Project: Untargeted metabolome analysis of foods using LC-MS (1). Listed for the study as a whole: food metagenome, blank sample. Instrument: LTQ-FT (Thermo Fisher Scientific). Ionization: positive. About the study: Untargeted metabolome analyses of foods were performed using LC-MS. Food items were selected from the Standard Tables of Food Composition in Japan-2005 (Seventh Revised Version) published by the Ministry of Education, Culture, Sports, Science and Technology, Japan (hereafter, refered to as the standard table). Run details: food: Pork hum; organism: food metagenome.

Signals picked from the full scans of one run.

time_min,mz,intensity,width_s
47.45,1004.778,1.3e5,10
47.45,1071.468,1.2e5,27
47.45,943.124,1.2e5,27
47.45,1224.248,1.2e5,13
47.45,1114.598,1.1e5,40
47.45,1071.214,1.0e5,18
47.45,944.585,9.7e4,18
47.45,1027.971,8.7e4,23
47.45,1039.709,8.2e4,19
47.45,880.460,8.0e4,8
47.45,952.861,7.7e4,15
47.45,1115.058,7.7e4,8
47.45,1102.962,7.6e4,15
47.45,699.911,7.5e4,11
47.45,932.967,7.4e4,20
47.45,1077.025,5.7e4,10
47.47,1010.881,1.9e5,17
47.47,1021.968,1.6e5,10
47.47,933.505,1.6e5,18
47.47,948.894,1.2e5,32
47.47,952.531,1.1e5,28
47.47,933.038,1.0e5,16
47.47,866.970,8.6e4,15
47.47,980.971,8.3e4,15
47.47,1027.954,8.3e4,12
47.47,876.259,7.8e4,18
47.47,1212.657,7.3e4,20
47.47,1370.186,6.9e4,8
47.47,1291.281,6.9e4,27
47.47,1063.146,6.1e4,13
47.47,760.463,5.5e4,15
47.47,1121.422,5.3e4,13
47.47,794.442,5.2e4,7
47.47,699.410,5.1e4,15
47.50,876.043,1.7e5,15
47.50,943.432,1.6e5,17
47.50,933.354,1.4e5,29
47.50,1362.071,1.3e5,8
47.50,933.427,1.2e5,18
47.50,943.662,1.1e5,18
